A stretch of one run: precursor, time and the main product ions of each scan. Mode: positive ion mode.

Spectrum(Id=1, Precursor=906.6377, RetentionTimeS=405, ms2=[(89.059, 0.06), (133.086, 0.06), (177.112, 0.05), (255.232, 1.00), (256.237, 0.16), (257.243, 0.04), (904.472, 0.04), (906.641, 0.62)])

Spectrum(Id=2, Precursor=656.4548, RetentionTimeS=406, ms2=[(87.045, 0.19), (89.057, 0.08), (133.085, 0.26), (171.127, 0.07), (177.109, 0.08), (188.104, 0.08), (221.137, 0.08), (227.200, 1.00), (228.207, 0.08), (274.183, 0.07), (653.360, 0.09), (653.407, 0.13), (654.408, 0.16), (656.463, 0.65)])

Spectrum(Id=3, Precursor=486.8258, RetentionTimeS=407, ms2=[(85.103, 0.08), (89.059, 0.09), (95.083, 0.05), (123.116, 0.07), (133.089, 0.05), (177.114, 0.09), (203.984, 0.06), (211.210, 0.08), (233.224, 0.12), (255.231, 1.00), (256.238, 0.09), (353.275, 0.06), (467.343, 0.05), (484.337, 0.08)])

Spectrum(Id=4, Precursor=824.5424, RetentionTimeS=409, ms2=[(89.059, 0.02), (133.085, 0.02), (255.232, 0.10), (256.237, 0.12), (257.238, 0.04), (595.330, 0.02), (820.591, 0.09), (821.595, 0.04), (824.544, 1.00)])

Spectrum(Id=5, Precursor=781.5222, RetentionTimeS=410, ms2=[(779.514, 1.00), (781.520, 0.11)])

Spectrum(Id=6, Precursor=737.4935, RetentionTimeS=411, ms2=[(735.487, 1.00), (737.494, 0.11)])

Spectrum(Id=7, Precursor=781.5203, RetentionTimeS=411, ms2=[(779.513, 1.00), (781.520, 0.11)])

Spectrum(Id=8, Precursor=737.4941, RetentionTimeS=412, ms2=[(735.487, 1.00), (737.493, 0.11)])

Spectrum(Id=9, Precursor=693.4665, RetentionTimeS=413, ms2=[(691.461, 1.00), (693.468, 0.10)])

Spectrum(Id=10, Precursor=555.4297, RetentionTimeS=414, ms2=[(255.232, 1.00), (256.236, 0.18), (537.400, 0.14), (538.405, 0.05), (555.430, 0.07)])

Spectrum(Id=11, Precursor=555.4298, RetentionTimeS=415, ms2=[(255.232, 1.00), (256.236, 0.16), (537.400, 0.14), (538.405, 0.05), (555.430, 0.07)])

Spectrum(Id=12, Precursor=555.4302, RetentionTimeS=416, ms2=[(255.232, 1.00), (256.236, 0.16), (537.400, 0.13), (538.402, 0.05), (555.430, 0.06)])

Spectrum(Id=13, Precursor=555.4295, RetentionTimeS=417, ms2=[(133.086, 0.04), (255.232, 1.00), (256.235, 0.13), (537.401, 0.15), (538.402, 0.04), (555.431, 0.06)])

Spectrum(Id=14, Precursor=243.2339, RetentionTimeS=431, ms2=[(83.087, 0.22), (85.099, 0.63), (155.157, 0.21), (232.872, 0.13), (243.232, 1.00)])

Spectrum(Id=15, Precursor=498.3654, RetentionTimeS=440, ms2=[(133.085, 0.16), (149.134, 0.06), (177.108, 0.07), (210.118, 0.06), (232.131, 0.06), (239.233, 0.11), (283.174, 0.05), (283.263, 1.00), (284.269, 0.18), (311.297, 0.07), (489.854, 0.06), (492.337, 0.08), (495.326, 0.06), (495.568, 0.14)])

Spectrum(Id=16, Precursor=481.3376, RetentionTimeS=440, ms2=[(85.100, 0.05), (89.060, 0.16), (133.084, 0.15), (177.113, 0.16), (199.121, 0.05), (239.236, 0.09), (283.262, 1.00), (284.266, 0.22), (479.339, 0.10)])

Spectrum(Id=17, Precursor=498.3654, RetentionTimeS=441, ms2=[(89.060, 0.06), (133.085, 0.06), (177.114, 0.05), (283.264, 1.00), (284.267, 0.14), (479.396, 0.04), (495.330, 0.04), (495.573, 0.08), (496.314, 0.04)])

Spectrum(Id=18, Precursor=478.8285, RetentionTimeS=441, ms2=[(89.060, 0.20), (95.085, 0.04), (97.099, 0.07), (98.983, 0.06), (133.088, 0.06), (210.117, 0.04), (221.135, 0.04), (239.236, 0.07), (283.263, 1.00), (284.260, 0.06), (470.821, 0.08), (478.830, 0.04)])

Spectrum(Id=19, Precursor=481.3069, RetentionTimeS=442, ms2=[(89.059, 0.14), (111.116, 0.04), (133.088, 0.20), (144.082, 0.03), (177.112, 0.05), (221.137, 0.04), (232.129, 0.04), (239.238, 0.09), (283.263, 0.78), (284.264, 0.14), (470.318, 0.05), (479.334, 0.11), (481.307, 1.00)])

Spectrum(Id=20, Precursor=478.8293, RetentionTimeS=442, ms2=[(87.042, 0.07), (89.061, 0.21), (133.086, 0.24), (177.109, 0.10), (221.137, 0.07), (239.244, 0.07), (283.263, 1.00), (284.267, 0.17), (331.181, 0.05)])

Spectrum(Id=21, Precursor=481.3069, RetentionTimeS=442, ms2=[(85.102, 0.05), (89.059, 0.05), (133.087, 0.12), (155.105, 0.05), (177.113, 0.10), (239.234, 0.05), (283.263, 0.68), (284.268, 0.12), (285.257, 0.04), (478.829, 0.03), (479.331, 0.06), (481.307, 1.00)])

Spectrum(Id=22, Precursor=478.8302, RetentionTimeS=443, ms2=[(89.061, 0.05), (98.985, 0.05), (133.086, 0.07), (283.263, 1.00), (284.265, 0.30), (351.247, 0.05)])

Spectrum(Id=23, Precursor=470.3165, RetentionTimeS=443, ms2=[(89.060, 0.14), (133.084, 0.06), (166.091, 0.07), (179.174, 0.06), (232.131, 0.13), (265.169, 0.06), (283.262, 1.00), (284.263, 0.08), (303.145, 0.08), (329.220, 0.06), (467.390, 0.06), (467.550, 0.09), (468.500, 0.09), (470.317, 0.16)])

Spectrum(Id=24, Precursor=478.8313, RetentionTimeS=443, ms2=[(89.058, 0.15), (98.984, 0.10), (110.105, 0.08), (133.085, 0.11), (135.125, 0.06), (177.109, 0.16), (199.169, 0.11), (239.235, 0.14), (254.147, 0.12), (258.168, 0.06), (267.173, 0.06), (283.264, 1.00), (284.263, 0.29), (478.837, 0.07)])

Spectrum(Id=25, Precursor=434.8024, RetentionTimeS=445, ms2=[(83.081, 0.10), (89.061, 0.09), (95.087, 0.20), (98.984, 1.00), (133.085, 0.09), (151.099, 0.09), (178.128, 0.09), (197.021, 0.12), (221.150, 0.08), (283.262, 0.34), (284.265, 0.31), (301.258, 0.12), (355.150, 0.11), (377.270, 0.14)])

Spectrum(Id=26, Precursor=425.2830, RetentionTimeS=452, ms2=[(81.052, 0.05), (123.119, 0.06), (167.087, 0.05), (189.087, 0.04), (198.212, 0.05), (203.175, 0.04), (222.237, 0.07), (234.194, 0.04), (242.286, 0.05), (322.338, 0.03), (338.313, 0.04), (406.329, 0.04), (423.310, 0.04), (425.289, 1.00)])

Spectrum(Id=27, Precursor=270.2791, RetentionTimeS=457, ms2=[(85.100, 0.03), (86.085, 0.02), (135.001, 0.03), (149.091, 0.02), (259.137, 0.02), (270.281, 1.00)])

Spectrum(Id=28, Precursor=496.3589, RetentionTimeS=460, ms2=[(133.085, 0.07), (283.265, 1.00), (284.265, 0.11), (477.383, 0.08), (485.336, 0.06), (494.408, 0.09), (494.567, 0.58)])

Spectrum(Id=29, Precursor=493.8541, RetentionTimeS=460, ms2=[(85.103, 0.06), (89.058, 0.16), (133.082, 0.09), (177.112, 0.10), (210.126, 0.05), (254.147, 0.08), (283.265, 1.00), (284.266, 0.14), (333.188, 0.05), (373.729, 0.07), (477.372, 0.20), (482.865, 0.06), (483.366, 0.05), (485.336, 0.08)])

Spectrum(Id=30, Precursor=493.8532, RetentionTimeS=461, ms2=[(89.059, 0.21), (99.078, 0.21), (117.087, 0.21), (133.086, 0.17), (177.110, 0.12), (188.105, 0.13), (254.145, 0.12), (283.264, 1.00), (284.265, 0.29), (373.214, 0.13), (432.316, 0.11), (477.372, 0.21), (483.366, 0.13), (485.334, 0.22)])

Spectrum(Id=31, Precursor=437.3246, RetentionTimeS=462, ms2=[(98.984, 0.62), (116.995, 0.11), (137.061, 0.03), (267.171, 0.03), (298.868, 0.03), (377.304, 0.03), (437.324, 1.00)])

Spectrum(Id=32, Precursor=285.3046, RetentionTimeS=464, ms2=[(86.062, 0.79), (111.075, 0.70), (115.094, 0.82), (135.117, 0.94), (141.168, 0.82), (149.135, 0.70), (163.150, 0.64), (200.203, 0.76), (213.893, 0.73), (241.906, 0.58), (266.252, 0.73), (268.304, 0.73), (271.049, 1.00), (283.356, 0.64)])

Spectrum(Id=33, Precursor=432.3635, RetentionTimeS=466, ms2=[(85.102, 0.11), (98.985, 1.00), (161.097, 0.13), (178.095, 0.08), (196.997, 0.14), (210.999, 0.12), (218.217, 0.09), (283.248, 0.08), (298.280, 0.09), (309.274, 0.61), (310.284, 0.18), (384.347, 0.10), (400.355, 0.13), (415.348, 0.11)])

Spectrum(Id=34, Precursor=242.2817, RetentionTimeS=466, ms2=[(83.085, 0.04), (84.086, 0.03), (85.099, 0.02), (141.949, 0.03), (149.108, 0.02), (242.284, 1.00)])

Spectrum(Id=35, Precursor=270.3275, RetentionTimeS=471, ms2=[(85.103, 1.00), (135.122, 0.36), (148.087, 0.28), (227.263, 0.53), (230.137, 0.25)])

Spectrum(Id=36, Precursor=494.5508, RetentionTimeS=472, ms2=[(89.058, 0.20), (98.981, 0.13), (103.041, 0.15), (133.087, 0.20), (171.139, 0.24), (199.171, 0.19), (227.202, 0.31), (228.209, 0.45), (297.275, 0.25), (311.171, 0.12), (311.291, 1.00), (312.297, 0.18), (478.394, 0.12), (492.332, 0.14)])

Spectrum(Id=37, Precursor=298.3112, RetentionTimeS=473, ms2=[(85.100, 0.05), (95.081, 0.06), (165.914, 0.05), (238.246, 0.03), (256.265, 0.45), (257.268, 0.05), (259.283, 0.04), (296.292, 0.03), (298.312, 1.00)])

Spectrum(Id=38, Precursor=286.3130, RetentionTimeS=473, ms2=[(222.223, 0.04), (260.961, 0.05), (269.104, 0.04), (284.286, 0.12), (286.309, 1.00)])

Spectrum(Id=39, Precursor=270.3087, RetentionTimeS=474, ms2=[(86.103, 1.00), (169.111, 0.71)])

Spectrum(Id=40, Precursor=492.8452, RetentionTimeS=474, ms2=[(89.058, 0.13), (133.087, 0.13), (227.201, 0.08), (311.294, 1.00), (312.297, 0.12), (484.334, 0.04)])

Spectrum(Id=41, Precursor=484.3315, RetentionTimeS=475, ms2=[(89.058, 0.11), (163.153, 0.07), (171.137, 0.07), (222.137, 0.06), (227.205, 0.08), (243.156, 0.06), (267.275, 0.06), (311.257, 0.06), (311.295, 1.00), (312.296, 0.42), (394.319, 0.06), (437.253, 0.07), (481.333, 0.06), (481.542, 0.06)])

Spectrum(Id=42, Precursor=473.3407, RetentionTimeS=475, ms2=[(81.069, 0.07), (89.061, 0.17), (109.102, 0.07), (133.085, 0.26), (137.135, 0.07), (155.098, 0.06), (177.113, 0.28), (221.139, 0.08), (227.200, 0.09), (228.201, 0.08), (268.282, 0.06), (311.294, 1.00), (312.297, 0.14), (471.362, 0.09)])

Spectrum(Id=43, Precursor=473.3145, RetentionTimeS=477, ms2=[(89.058, 0.13), (107.069, 0.04), (131.075, 0.05), (133.088, 0.24), (171.135, 0.05), (175.098, 0.05), (177.112, 0.13), (188.104, 0.04), (311.296, 1.00), (312.303, 0.21), (371.226, 0.04), (471.321, 0.09), (473.308, 0.56)])

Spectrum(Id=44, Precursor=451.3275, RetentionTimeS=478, ms2=[(89.060, 0.09), (109.102, 0.08), (116.996, 0.06), (133.085, 0.18), (171.134, 0.11), (177.114, 0.22), (183.172, 0.11), (227.205, 0.06), (267.273, 0.05), (311.293, 1.00), (312.296, 0.15), (371.219, 0.06), (448.792, 0.05), (449.205, 0.08)])

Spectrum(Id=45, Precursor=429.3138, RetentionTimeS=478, ms2=[(89.058, 0.23), (97.099, 0.09), (98.137, 0.10), (99.110, 0.09), (133.083, 0.23), (146.093, 0.11), (153.159, 0.09), (165.089, 0.29), (166.087, 0.10), (227.206, 0.14), (267.279, 0.14), (311.296, 1.00), (312.301, 0.20), (427.305, 0.10)])

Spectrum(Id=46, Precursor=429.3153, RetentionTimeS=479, ms2=[(89.060, 0.30), (104.055, 0.08), (133.082, 0.11), (137.127, 0.10), (166.049, 0.10), (171.136, 0.15), (177.171, 0.14), (199.168, 0.10), (227.199, 0.11), (241.118, 0.10), (311.261, 0.11), (311.295, 1.00), (426.778, 0.13), (427.302, 0.15)])

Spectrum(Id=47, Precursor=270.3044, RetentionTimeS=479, ms2=[(207.009, 1.00), (252.265, 0.71)])

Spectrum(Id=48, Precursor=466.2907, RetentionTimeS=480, ms2=[(98.986, 1.00), (109.099, 0.48), (126.022, 0.55), (149.135, 0.26), (177.094, 0.24), (185.135, 0.27), (207.188, 0.23), (212.238, 0.25), (311.296, 0.23), (312.296, 0.42), (314.140, 0.26), (323.280, 0.49), (367.308, 0.24), (424.333, 0.28)])

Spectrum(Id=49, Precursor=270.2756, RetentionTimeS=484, ms2=[(81.070, 1.00), (225.125, 1.00), (268.264, 0.93)])

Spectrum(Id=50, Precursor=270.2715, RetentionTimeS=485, ms2=[(85.091, 0.70), (99.117, 0.70), (100.954, 0.73), (123.116, 1.00)])

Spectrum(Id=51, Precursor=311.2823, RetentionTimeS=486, ms2=[(81.063, 0.38), (83.084, 0.38), (139.111, 0.37), (147.084, 0.32), (153.056, 0.38), (182.937, 0.38), (191.179, 0.29), (195.177, 0.32), (242.290, 0.48), (244.031, 0.33), (268.299, 0.41), (270.281, 1.00), (309.286, 0.32), (309.310, 0.40)])

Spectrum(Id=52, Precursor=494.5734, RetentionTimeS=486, ms2=[(98.985, 0.04), (161.131, 0.01), (175.091, 0.01), (226.975, 0.01), (240.143, 0.01), (271.147, 0.01), (286.257, 0.01), (311.296, 0.19), (312.297, 0.09), (385.025, 0.01), (405.362, 0.02), (411.075, 0.01), (492.393, 0.01), (494.566, 1.00)])

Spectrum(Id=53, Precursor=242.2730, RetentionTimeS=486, ms2=[(85.091, 1.00), (85.103, 0.97)])

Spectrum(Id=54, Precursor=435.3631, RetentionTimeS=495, ms2=[(98.984, 1.00), (116.992, 0.09), (267.171, 0.08), (311.292, 0.18), (312.298, 0.08)])

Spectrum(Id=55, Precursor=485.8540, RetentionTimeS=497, ms2=[(97.099, 0.10), (99.116, 0.08), (125.134, 0.07), (155.097, 0.08), (160.123, 0.08), (172.019, 0.07), (199.123, 0.08), (240.066, 0.07), (281.259, 0.09), (312.190, 0.07), (313.266, 0.10), (351.198, 0.21), (483.247, 0.19), (483.367, 1.00)])

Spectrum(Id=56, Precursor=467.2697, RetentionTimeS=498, ms2=[(83.092, 0.72), (124.079, 0.69), (126.020, 0.74), (199.122, 0.62), (200.146, 0.69), (204.080, 0.81), (208.062, 0.85), (239.248, 0.79), (242.250, 0.74), (316.158, 0.69), (323.273, 1.00), (341.290, 0.64), (353.227, 0.59), (464.210, 0.52)])

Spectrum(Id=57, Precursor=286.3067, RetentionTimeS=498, ms2=[(85.099, 0.63), (123.115, 1.00), (284.297, 0.41)])

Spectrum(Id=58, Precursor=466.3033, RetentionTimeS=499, ms2=[(89.061, 0.15), (98.984, 1.00), (109.099, 0.12), (117.071, 0.12), (124.082, 0.12), (126.022, 0.19), (133.084, 0.24), (135.115, 0.16), (194.050, 0.11), (212.197, 0.13), (242.258, 0.12), (282.283, 0.13), (341.282, 0.15), (464.283, 0.16)])

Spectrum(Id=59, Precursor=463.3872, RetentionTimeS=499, ms2=[(98.965, 0.16), (98.983, 1.00), (121.099, 0.22), (123.083, 0.11), (126.022, 0.22), (187.150, 0.11), (189.162, 0.10), (229.191, 0.14), (234.082, 0.13), (288.116, 0.12), (311.296, 0.14), (331.194, 0.10), (425.355, 0.16), (461.459, 0.12)])

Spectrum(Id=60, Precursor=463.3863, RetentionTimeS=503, ms2=[(98.984, 1.00), (148.106, 0.04), (181.102, 0.05), (209.106, 0.04), (215.180, 0.07), (267.140, 0.04), (270.276, 0.07), (276.131, 0.05), (283.238, 0.04), (311.289, 0.04), (311.306, 0.05), (330.174, 0.04), (341.287, 0.07), (460.445, 0.05)])

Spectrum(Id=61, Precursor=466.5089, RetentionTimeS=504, ms2=[(85.100, 0.17), (98.985, 0.60), (123.118, 0.09), (126.022, 0.15), (135.113, 0.10), (147.117, 0.13), (149.126, 0.13), (177.126, 0.13), (208.067, 0.17), (276.137, 0.11), (302.143, 0.09), (341.282, 0.14), (464.300, 0.22), (466.504, 1.00)])

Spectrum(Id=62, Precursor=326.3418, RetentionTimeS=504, ms2=[(171.111, 0.06), (173.143, 0.08), (174.982, 0.06), (182.196, 0.05), (190.141, 0.10), (205.199, 0.05), (284.301, 0.15), (285.306, 0.10), (287.311, 0.04), (289.919, 0.08), (326.344, 1.00)])

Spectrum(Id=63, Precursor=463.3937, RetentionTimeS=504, ms2=[(87.042, 0.08), (98.923, 0.08), (98.984, 1.00), (140.042, 0.07), (177.113, 0.08), (190.121, 0.10), (223.069, 0.07), (224.051, 0.07), (242.247, 0.09), (255.232, 0.07), (267.167, 0.12), (269.181, 0.08), (377.340, 0.09), (425.374, 0.07)])

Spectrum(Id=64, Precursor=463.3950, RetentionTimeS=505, ms2=[(98.982, 1.00), (103.033, 0.05), (126.024, 0.06), (133.089, 0.05), (213.170, 0.05), (225.040, 0.06), (227.199, 0.05), (234.085, 0.04), (247.176, 0.06), (311.309, 0.06), (325.277, 0.05), (383.312, 0.05), (452.867, 0.06), (461.297, 0.06)])

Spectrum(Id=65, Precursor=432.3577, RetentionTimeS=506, ms2=[(98.984, 1.00), (117.003, 0.07), (165.091, 0.19), (167.063, 0.07), (178.136, 0.05), (198.990, 0.11), (205.127, 0.07), (220.097, 0.05), (228.997, 0.07), (304.248, 0.06), (361.758, 0.06), (406.816, 0.07), (430.309, 0.05), (430.355, 0.06)])

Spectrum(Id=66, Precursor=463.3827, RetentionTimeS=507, ms2=[(80.973, 0.14), (98.983, 1.00), (125.123, 0.15), (201.172, 0.12), (239.190, 0.13), (242.242, 0.14), (300.067, 0.11), (311.289, 0.10), (323.273, 0.23), (406.303, 0.11), (422.352, 0.10), (427.355, 0.16), (460.893, 0.13), (461.413, 0.12)])

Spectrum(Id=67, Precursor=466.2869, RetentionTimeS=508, ms2=[(82.068, 0.16), (85.103, 0.16), (95.083, 0.16), (98.985, 1.00), (111.114, 0.20), (126.022, 0.96), (164.111, 0.19), (239.152, 0.27), (242.269, 0.26), (276.118, 0.19), (281.048, 0.16), (341.282, 0.22), (463.294, 0.16), (464.486, 0.35)])

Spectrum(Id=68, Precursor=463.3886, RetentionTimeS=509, ms2=[(98.984, 1.00), (116.993, 0.23), (126.021, 0.07), (133.101, 0.07), (167.030, 0.09), (189.161, 0.09), (200.236, 0.09), (201.161, 0.10), (203.141, 0.09), (226.042, 0.08), (241.147, 0.10), (341.273, 0.08), (445.354, 0.07), (463.383, 0.07)])

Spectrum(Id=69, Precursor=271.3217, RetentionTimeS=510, ms2=[(83.916, 0.19), (97.100, 0.16), (181.116, 0.15), (268.994, 0.10), (271.322, 1.00)])

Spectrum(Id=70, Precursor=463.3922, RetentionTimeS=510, ms2=[(98.983, 1.00), (111.080, 0.08), (115.074, 0.09), (116.995, 0.13), (177.174, 0.09), (187.148, 0.13), (217.197, 0.08), (239.145, 0.07), (311.300, 0.10), (323.277, 0.09), (425.397, 0.08), (447.407, 0.11), (461.497, 0.12), (463.390, 0.09)])

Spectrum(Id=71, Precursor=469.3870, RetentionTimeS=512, ms2=[(98.985, 0.03), (466.307, 0.08), (466.534, 0.63), (467.300, 0.09), (467.338, 0.07), (467.393, 0.03), (467.506, 0.16), (467.539, 0.44), (469.389, 1.00)])

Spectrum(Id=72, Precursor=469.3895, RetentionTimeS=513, ms2=[(126.023, 0.04), (341.281, 0.03), (379.041, 0.04), (426.381, 0.05), (450.421, 0.04), (466.299, 0.06), (466.495, 0.17), (466.535, 0.78), (467.301, 0.08), (467.339, 0.08), (467.458, 0.04), (467.533, 0.48), (469.385, 1.00)])

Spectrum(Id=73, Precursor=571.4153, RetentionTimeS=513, ms2=[(81.032, 0.12), (115.109, 0.27), (117.091, 0.12), (159.114, 0.06), (173.155, 0.15), (214.153, 0.14), (231.195, 0.08), (275.108, 0.12), (282.272, 0.07), (561.398, 0.06), (568.558, 0.09), (569.402, 1.00), (569.566, 0.12), (571.414, 0.24)])

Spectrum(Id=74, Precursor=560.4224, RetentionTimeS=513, ms2=[(87.045, 0.13), (99.078, 0.14), (101.097, 0.14), (115.114, 0.55), (117.051, 0.14), (117.090, 0.56), (165.099, 0.14), (175.134, 0.70), (233.174, 0.18), (283.269, 0.16), (349.252, 0.15), (557.438, 1.00), (558.410, 0.22), (558.446, 0.33)])

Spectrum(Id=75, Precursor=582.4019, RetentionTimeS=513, ms2=[(87.044, 0.59), (115.087, 0.61), (115.109, 0.84), (184.173, 0.63), (237.827, 0.60), (243.177, 0.89), (301.728, 0.63), (311.292, 1.00), (558.007, 0.60), (567.505, 0.56), (579.489, 0.55), (579.914, 0.55), (580.412, 0.59), (580.512, 0.56)])

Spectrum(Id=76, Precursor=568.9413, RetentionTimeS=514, ms2=[(81.032, 0.36), (86.059, 0.26), (101.096, 0.22), (115.113, 0.70), (117.091, 0.32), (173.152, 1.00), (184.171, 0.44), (185.133, 0.33), (282.281, 0.59), (291.206, 0.28), (347.283, 0.34), (506.350, 0.22), (566.543, 0.42), (567.425, 0.34)])

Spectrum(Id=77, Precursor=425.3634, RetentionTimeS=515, ms2=[(81.066, 0.08), (89.055, 0.07), (117.079, 0.11), (133.091, 0.09), (145.084, 0.07), (147.116, 0.09), (184.076, 0.10), (203.108, 0.08), (223.114, 0.08), (233.191, 0.10), (281.307, 0.11), (380.314, 0.07), (408.298, 0.08), (425.358, 1.00)])

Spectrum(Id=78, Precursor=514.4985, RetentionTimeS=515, ms2=[(105.068, 0.12), (117.090, 0.09), (122.098, 0.19), (190.906, 0.10), (256.271, 0.07), (267.165, 0.07), (280.688, 0.08), (284.177, 0.07), (410.437, 0.08), (418.413, 0.07), (511.367, 0.09), (512.359, 0.11), (512.495, 0.10), (514.500, 1.00)])

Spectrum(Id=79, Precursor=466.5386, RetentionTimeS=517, ms2=[(98.983, 0.24), (109.096, 0.05), (116.993, 0.03), (126.022, 0.11), (159.111, 0.03), (162.141, 0.03), (196.061, 0.03), (213.161, 0.03), (271.265, 0.03), (356.179, 0.03), (421.310, 0.03), (463.824, 0.03), (464.278, 0.03), (466.534, 1.00)])

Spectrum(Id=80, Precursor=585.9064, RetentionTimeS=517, ms2=[(184.170, 0.15), (199.171, 0.12), (227.203, 1.00), (228.203, 0.32), (283.260, 0.12), (309.281, 0.18), (558.016, 0.39), (582.401, 0.29), (582.596, 0.14), (582.908, 0.31), (583.410, 0.14), (583.438, 0.22), (583.909, 0.17), (585.905, 0.32)])

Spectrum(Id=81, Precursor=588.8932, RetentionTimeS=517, ms2=[(117.092, 0.27), (227.154, 0.12), (227.202, 1.00), (310.277, 0.15), (310.312, 0.11), (352.257, 0.13), (549.488, 0.09), (558.007, 0.10), (585.908, 0.42), (586.056, 0.12), (586.410, 0.30), (586.927, 0.09), (587.049, 0.09), (588.886, 0.49)])

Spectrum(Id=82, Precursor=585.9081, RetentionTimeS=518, ms2=[(89.061, 0.08), (115.084, 0.07), (117.093, 0.07), (226.892, 0.06), (227.200, 1.00), (228.204, 0.12), (309.279, 0.10), (369.303, 0.06), (550.487, 0.06), (558.018, 0.07), (582.550, 0.07), (582.908, 0.10), (583.431, 0.11), (585.911, 0.30)])

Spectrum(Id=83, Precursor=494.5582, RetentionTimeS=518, ms2=[(83.087, 0.14), (98.985, 1.00), (116.988, 0.13), (173.024, 0.16), (242.289, 0.19), (267.175, 0.18), (270.314, 0.14), (283.178, 0.14), (283.268, 0.14), (434.982, 0.14), (435.360, 0.39), (492.509, 0.22), (492.552, 0.14), (492.572, 0.17)])

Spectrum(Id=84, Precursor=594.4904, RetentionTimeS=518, ms2=[(89.058, 0.10), (185.133, 0.11), (227.203, 0.13), (310.307, 0.36), (311.309, 0.08), (327.342, 0.07), (339.327, 1.00), (340.329, 0.14), (577.461, 0.18), (579.470, 0.09), (591.426, 0.52), (591.912, 0.08), (592.431, 0.16), (594.495, 0.29)])

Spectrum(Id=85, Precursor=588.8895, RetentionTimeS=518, ms2=[(87.044, 0.08), (95.087, 0.10), (183.180, 0.08), (199.128, 0.10), (199.163, 0.07), (227.201, 1.00), (228.204, 0.09), (558.037, 0.10), (585.908, 0.18), (586.051, 0.10), (586.423, 0.09), (586.908, 0.12), (587.057, 0.08), (588.886, 0.57)])

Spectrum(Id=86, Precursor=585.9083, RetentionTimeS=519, ms2=[(86.060, 0.06), (199.173, 0.08), (227.201, 1.00), (228.206, 0.19), (265.175, 0.06), (309.282, 0.08), (377.220, 0.08), (397.385, 0.06), (458.786, 0.06), (490.282, 0.07), (558.019, 0.07), (583.506, 0.12), (583.933, 0.09), (585.914, 0.43)])

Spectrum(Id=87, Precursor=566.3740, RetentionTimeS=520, ms2=[(138.124, 0.06), (227.201, 1.00), (228.202, 0.09), (265.255, 0.12), (266.254, 0.11), (282.271, 0.09), (283.272, 0.07), (285.301, 0.06), (299.308, 0.09), (310.314, 0.15), (377.206, 0.06), (563.876, 0.08), (564.376, 0.06), (566.375, 0.80)])

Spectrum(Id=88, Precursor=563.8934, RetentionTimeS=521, ms2=[(135.116, 0.08), (175.132, 0.07), (183.174, 0.09), (184.168, 0.08), (227.200, 1.00), (228.205, 0.37), (265.251, 0.07), (282.279, 0.14), (283.265, 0.11), (299.306, 0.08), (310.306, 0.10), (561.324, 0.24), (562.339, 0.13), (563.896, 0.15)])

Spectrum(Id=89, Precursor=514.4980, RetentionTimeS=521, ms2=[(105.070, 0.12), (117.092, 0.02), (122.097, 0.15), (146.065, 0.01), (283.275, 0.01), (436.451, 0.02), (498.324, 0.01), (510.361, 0.01), (511.394, 0.35), (512.008, 0.02), (512.399, 0.15), (512.505, 0.06), (514.498, 1.00)])

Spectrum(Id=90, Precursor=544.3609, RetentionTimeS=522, ms2=[(99.079, 0.05), (153.061, 0.07), (186.125, 0.06), (211.152, 0.05), (227.200, 0.36), (228.204, 0.22), (255.221, 0.06), (329.268, 0.05), (428.375, 0.05), (466.298, 0.05), (471.300, 0.06), (541.346, 0.07), (541.886, 0.07), (544.364, 1.00)])

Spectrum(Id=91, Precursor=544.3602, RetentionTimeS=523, ms2=[(93.067, 0.05), (117.088, 0.05), (177.106, 0.05), (189.169, 0.05), (227.198, 0.20), (266.184, 0.05), (312.297, 0.07), (360.011, 0.07), (409.769, 0.06), (541.358, 0.05), (541.537, 0.08), (542.389, 0.05), (542.573, 0.08), (544.359, 1.00)])

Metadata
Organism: Homo sapiens
Acquired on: maXis
Preparation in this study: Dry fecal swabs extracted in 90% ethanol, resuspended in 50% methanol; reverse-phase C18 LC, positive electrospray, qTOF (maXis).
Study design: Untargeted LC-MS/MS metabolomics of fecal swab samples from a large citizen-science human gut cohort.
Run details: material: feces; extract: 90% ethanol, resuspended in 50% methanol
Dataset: AmericanGut3K dataset
